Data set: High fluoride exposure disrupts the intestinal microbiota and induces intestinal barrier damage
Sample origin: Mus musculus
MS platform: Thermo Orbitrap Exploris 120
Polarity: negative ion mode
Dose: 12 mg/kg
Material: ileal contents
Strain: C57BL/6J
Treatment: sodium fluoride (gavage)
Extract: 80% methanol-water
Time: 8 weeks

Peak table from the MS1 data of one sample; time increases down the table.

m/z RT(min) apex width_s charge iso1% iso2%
277.140 0.54 1.4e6 1 - - -
88.988 0.54 1.3e6 2 - - -
211.083 0.54 1.3e6 1 - - -
636.325 0.54 1.0e6 1 - - -
145.098 0.54 9.9e5 1 - - -
307.150 0.54 9.2e5 1 - - -
536.225 0.54 7.7e5 1 - - -
246.145 0.54 5.8e5 1 - - -
359.178 0.54 4.3e5 1 - - -
212.020 0.54 6.2e5 1 - - -
359.015 0.54 5.8e5 1 - - -
459.114 0.54 4.9e5 1 - - -
313.185 0.54 4.5e5 2 - - -
327.065 0.54 4.4e5 1 - - -
231.063 0.54 4.0e5 1 - - -
331.113 0.55 1.3e6 1 - - -
350.155 0.55 1.1e6 1 - - -
418.142 0.55 1.0e6 3 - - -
102.957 0.55 8.3e5 1 - - -
399.100 0.55 6.5e5 1 - - -
458.123 0.55 6.4e5 1 - - -
477.166 0.55 6.2e5 2 - - -
322.149 0.55 5.2e5 1 - - -
226.965 0.55 4.8e5 2 - - -
409.178 0.55 4.6e5 1 - - -
345.127 0.55 4.0e5 3 - - -
594.098 0.55 9.8e5 2 - - -
585.134 0.55 9.3e5 1 - - -
526.111 0.55 8.9e5 1 - - -
653.122 0.55 8.7e5 2 - - -
662.085 0.55 8.2e5 2 - - -
486.130 0.55 7.9e5 3 - - -
545.153 0.55 7.8e5 2 - - -
681.127 0.55 7.6e5 2 - - -
517.147 0.55 6.2e5 1 - - -
306.918 0.55 5.9e5 2 - - -
554.117 0.55 5.5e5 3 - - -
467.087 0.55 5.4e5 2 - - -
238.931 0.55 4.9e5 2 - - -
449.160 0.55 4.4e5 1 - - -
